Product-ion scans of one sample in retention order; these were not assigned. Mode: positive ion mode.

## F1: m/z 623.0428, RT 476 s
<mzs>331.954 393.973 455.989 477.990 540.006 558.016</mzs>
<intensities>0.453 0.426 0.385 0.429 1.000 0.509</intensities>

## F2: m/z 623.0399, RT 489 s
<mzs>331.955 393.971 455.989 477.990 540.006 623.032</mzs>
<intensities>0.296 0.368 0.482 0.396 0.906 1.000</intensities>

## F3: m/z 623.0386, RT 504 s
<mzs>393.974 455.987 475.995 477.992 540.007 558.015 623.029</mzs>
<intensities>0.526 0.370 0.418 0.498 1.000 0.369 0.945</intensities>

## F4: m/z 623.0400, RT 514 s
<mzs>331.955 393.972 413.978 477.990 540.008 558.017 623.033</mzs>
<intensities>0.318 0.350 0.345 0.385 1.000 0.453 0.927</intensities>

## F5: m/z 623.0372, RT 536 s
<mzs>393.972 455.987 477.991 540.010 558.016 623.035</mzs>
<intensities>0.440 0.369 0.663 0.809 0.423 1.000</intensities>

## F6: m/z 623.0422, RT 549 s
<mzs>475.995 477.993 540.004 558.018</mzs>
<intensities>0.416 0.361 1.000 0.514</intensities>

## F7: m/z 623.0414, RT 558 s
<mzs>393.971 455.986 475.998 477.993 540.008</mzs>
<intensities>0.473 0.627 0.459 0.526 1.000</intensities>

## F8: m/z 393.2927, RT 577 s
<mzs>209.130 292.204 293.188 302.189 376.261 377.265</mzs>
<intensities>0.078 0.119 0.116 0.172 1.000 0.202</intensities>

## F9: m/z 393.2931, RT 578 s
<mzs>209.130 292.203 293.186 302.189 311.168 376.260 377.264</mzs>
<intensities>0.102 0.154 0.095 0.166 0.044 1.000 0.183</intensities>

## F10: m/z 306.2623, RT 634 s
<mzs>84.083 120.060 138.070 140.067</mzs>
<intensities>0.402 0.853 1.000 0.194</intensities>

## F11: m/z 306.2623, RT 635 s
<mzs>84.083 120.059 138.070 140.067 306.258</mzs>
<intensities>0.075 0.159 0.154 0.044 1.000</intensities>

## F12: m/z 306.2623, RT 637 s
<mzs>84.083 120.060 138.070 140.067</mzs>
<intensities>0.272 0.840 1.000 0.291</intensities>

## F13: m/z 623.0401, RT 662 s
<mzs>393.972 455.988 540.010</mzs>
<intensities>0.489 0.366 1.000</intensities>

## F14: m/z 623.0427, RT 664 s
<mzs>455.994 540.006</mzs>
<intensities>0.471 1.000</intensities>

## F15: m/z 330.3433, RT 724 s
<mzs>88.078 106.089 312.330</mzs>
<intensities>1.000 0.416 0.326</intensities>

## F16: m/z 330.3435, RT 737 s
<mzs>70.067 85.104 88.078 102.093 106.089 312.329</mzs>
<intensities>0.266 0.116 1.000 0.293 0.615 0.441</intensities>

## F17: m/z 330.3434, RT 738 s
<mzs>70.068 88.078 102.094 106.088 312.328</mzs>
<intensities>0.253 0.870 0.385 1.000 0.417</intensities>

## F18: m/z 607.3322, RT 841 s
<mzs>311.170 607.324</mzs>
<intensities>0.038 1.000</intensities>

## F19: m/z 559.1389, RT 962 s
<mzs>559.132</mzs>
<intensities>1.000</intensities>

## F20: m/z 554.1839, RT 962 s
<mzs>73.049 207.034 208.035 223.066 224.066 225.045 226.044 267.000 267.998 281.053 282.054 285.011 297.084 299.064 300.066 355.071 356.070 371.102 372.103 373.101</mzs>
<intensities>0.437 0.377 0.062 0.999 0.185 0.359 0.049 0.325 0.056 0.374 0.111 0.245 0.203 0.300 0.068 0.364 0.098 1.000 0.312 0.168</intensities>

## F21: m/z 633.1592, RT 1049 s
<mzs>73.049</mzs>
<intensities>1.000</intensities>

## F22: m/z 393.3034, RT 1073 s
<mzs>149.025 150.029 167.036 393.299</mzs>
<intensities>0.427 0.071 0.048 1.000</intensities>

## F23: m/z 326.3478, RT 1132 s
<mzs>74.062 284.331 326.344</mzs>
<intensities>0.218 0.040 1.000</intensities>

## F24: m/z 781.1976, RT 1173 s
<mzs>73.049 223.066 224.067 225.063 267.000 281.054 283.051 299.065 343.016 355.071 356.072 357.070 358.068 361.026 371.103 372.105 373.102 374.100 446.120 447.118 781.187</mzs>
<intensities>0.097 0.086 0.059 0.065 0.056 0.084 0.065 0.086 0.050 0.074 0.095 0.101 0.065 0.052 0.104 0.122 0.128 0.050 0.050 0.074 1.000</intensities>

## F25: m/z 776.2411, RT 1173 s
<mzs>73.049 147.068 149.047 167.058 207.034 221.086 223.066 224.065 225.044 267.001 268.001 281.052 282.053 285.011 286.010 297.085 299.063 300.064 341.019 342.018 355.072 356.072 357.070 359.029 360.032 371.102 372.103 373.101 429.090 445.122 446.121 447.119 503.109 504.107 519.140 776.231</mzs>
<intensities>0.415 0.205 0.146 0.066 0.168 0.064 0.687 0.100 0.154 0.376 0.076 0.597 0.137 0.304 0.080 0.174 0.355 0.091 0.333 0.089 1.000 0.315 0.119 0.211 0.100 0.977 0.322 0.159 0.159 0.427 0.153 0.084 0.127 0.065 0.083 0.089</intensities>

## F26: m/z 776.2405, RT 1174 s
<mzs>73.049 147.068 149.046 184.076 207.035 223.065 224.068 225.045 267.001 268.002 281.053 282.054 285.011 286.012 297.084 298.086 299.065 300.064 341.021 342.019 355.071 356.072 357.069 359.030 371.103 372.104 373.101 389.113 429.089 445.121 446.124 447.118 503.107 504.108 742.195 776.233</mzs>
<intensities>0.371 0.155 0.235 0.055 0.132 0.675 0.149 0.144 0.337 0.062 0.564 0.146 0.287 0.053 0.237 0.055 0.489 0.095 0.335 0.071 0.923 0.321 0.130 0.276 1.000 0.306 0.106 0.058 0.109 0.404 0.157 0.064 0.118 0.063 0.055 0.108</intensities>

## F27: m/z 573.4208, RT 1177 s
<mzs>345.205 346.209 573.414</mzs>
<intensities>0.279 0.050 1.000</intensities>

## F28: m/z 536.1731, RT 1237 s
<mzs>73.049 147.068 148.068 149.047 150.049 167.058 207.034 221.086 223.065 225.044 239.096 265.021 281.053 282.053 283.050 299.063 300.065 301.061 326.967 327.966 341.020 344.977 359.029 415.037 503.108 504.110 505.108 519.139 520.142 536.166</mzs>
<intensities>0.293 0.566 0.072 0.375 0.043 0.049 0.098 0.139 0.069 0.078 0.052 0.048 1.000 0.222 0.102 0.604 0.143 0.072 0.182 0.050 0.073 0.112 0.046 0.078 0.281 0.122 0.062 0.182 0.084 0.141</intensities>

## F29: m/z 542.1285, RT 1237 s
<mzs>256.265 283.264 311.296 540.536 542.121</mzs>
<intensities>0.050 0.032 0.041 0.065 1.000</intensities>

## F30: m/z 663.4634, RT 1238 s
<mzs>383.143 384.143 439.205 440.209 495.267 496.271 551.329 552.334 607.390 608.396</mzs>
<intensities>0.205 0.045 0.679 0.220 1.000 0.314 0.167 0.051 0.223 0.086</intensities>

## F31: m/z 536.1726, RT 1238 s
<mzs>73.049 147.068 148.069 149.047 167.058 207.034 221.086 223.065 225.045 239.098 265.022 281.053 282.053 283.050 299.064 300.064 301.062 326.967 341.019 344.978 415.037 503.108 504.109 505.107 519.140 520.140 536.165</mzs>
<intensities>0.281 0.465 0.050 0.327 0.047 0.085 0.116 0.049 0.072 0.047 0.059 1.000 0.217 0.107 0.540 0.127 0.047 0.163 0.069 0.093 0.087 0.221 0.097 0.050 0.150 0.053 0.130</intensities>

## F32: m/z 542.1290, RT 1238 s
<mzs>256.266 283.050 284.052 301.061 311.297 507.105 540.536 542.122</mzs>
<intensities>0.021 0.023 0.016 0.014 0.016 0.015 0.031 1.000</intensities>

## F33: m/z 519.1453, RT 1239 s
<mzs>73.049 147.068 149.048 150.048 167.058 207.035 221.085 223.067 225.044 239.096 265.022 281.053 282.054 283.048 299.064 300.065 326.966 327.966 341.020 344.980 359.031 415.038 416.038 503.109 504.109</mzs>
<intensities>0.272 0.466 0.322 0.047 0.056 0.079 0.134 0.088 0.054 0.044 0.124 1.000 0.218 0.105 0.667 0.118 0.142 0.049 0.088 0.117 0.041 0.177 0.076 0.168 0.052</intensities>

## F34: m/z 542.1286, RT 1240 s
<mzs>73.049 147.068 256.266 283.052 284.050 284.296 285.049 301.061 311.298 507.103 540.536 542.122</mzs>
<intensities>0.014 0.012 0.037 0.027 0.023 0.017 0.020 0.018 0.022 0.012 0.029 1.000</intensities>

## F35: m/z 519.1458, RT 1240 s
<mzs>73.049 147.068 148.069 149.047 150.048 167.058 207.035 221.087 223.067 225.045 239.096 265.022 281.053 282.053 283.048 299.064 300.064 301.062 326.969 341.022 344.977 359.030 415.038 416.041 503.108 504.109</mzs>
<intensities>0.305 0.435 0.096 0.397 0.051 0.080 0.083 0.145 0.066 0.084 0.051 0.084 1.000 0.306 0.105 0.708 0.148 0.062 0.103 0.083 0.102 0.072 0.246 0.075 0.132 0.082</intensities>

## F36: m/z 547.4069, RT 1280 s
<mzs>71.087 113.135 193.016 194.019 305.142 306.145 323.151</mzs>
<intensities>0.048 0.070 0.819 0.078 1.000 0.195 0.173</intensities>

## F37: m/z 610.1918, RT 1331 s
<mzs>73.048 74.050 147.067 148.068 149.046 150.046 167.057 207.034 221.086 222.087 223.067 225.045 239.096 240.098 267.000 268.001 268.997 281.052 282.052 283.048 285.010 286.011 287.009 299.063 300.063 326.965 344.977 355.070 356.070 357.068 371.102 400.985 401.985 415.037 418.994 577.122</mzs>
<intensities>0.922 0.048 0.510 0.059 0.376 0.056 0.051 0.063 0.735 0.117 0.044 0.057 0.278 0.048 0.592 0.145 0.060 0.510 0.113 0.053 0.381 0.093 0.046 0.306 0.076 0.089 0.062 1.000 0.331 0.139 0.042 0.156 0.054 0.049 0.062 0.048</intensities>

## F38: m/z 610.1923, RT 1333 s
<mzs>73.049 74.049 147.067 148.069 149.047 207.034 221.086 222.087 223.085 225.045 239.097 240.097 267.001 268.001 268.997 281.053 282.054 283.050 285.011 286.011 299.063 300.064 326.967 344.978 355.071 356.072 357.070 400.986 401.986 415.036 418.995 577.126 610.184</mzs>
<intensities>0.734 0.046 0.418 0.043 0.269 0.055 0.639 0.135 0.041 0.045 0.203 0.044 0.592 0.127 0.059 0.493 0.117 0.050 0.321 0.075 0.268 0.058 0.080 0.045 1.000 0.306 0.147 0.186 0.060 0.044 0.052 0.051 0.609</intensities>

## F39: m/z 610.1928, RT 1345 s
<mzs>73.049 74.050 147.068 148.069 149.046 167.058 207.034 221.086 222.087 225.045 239.096 267.000 268.001 281.052 282.053 285.011 286.011 287.008 299.063 300.063 326.967 344.980 355.071 356.072 357.069 371.103 400.985 401.987 418.993</mzs>
<intensities>0.830 0.070 0.415 0.057 0.328 0.054 0.055 0.602 0.122 0.054 0.258 0.532 0.112 0.427 0.108 0.442 0.085 0.045 0.250 0.069 0.061 0.051 1.000 0.326 0.138 0.047 0.161 0.045 0.060</intensities>

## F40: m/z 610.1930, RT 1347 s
<mzs>73.049 147.067 149.047 221.086 222.085 239.097 267.000 268.002 281.052 282.052 285.011 286.011 299.063 355.071 356.071 357.071 371.103 400.985 415.036</mzs>
<intensities>0.649 0.326 0.265 0.495 0.111 0.270 0.449 0.069 0.381 0.113 0.362 0.071 0.220 1.000 0.329 0.176 0.091 0.121 0.053</intensities>

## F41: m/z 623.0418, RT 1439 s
<mzs>331.953 393.969 477.989 540.006</mzs>
<intensities>0.419 0.373 0.620 1.000</intensities>

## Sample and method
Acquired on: impact
This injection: run type: blank
Title: Burkholderia trimethoprim LB
Keywords: Burkholderia, Trimethoprim
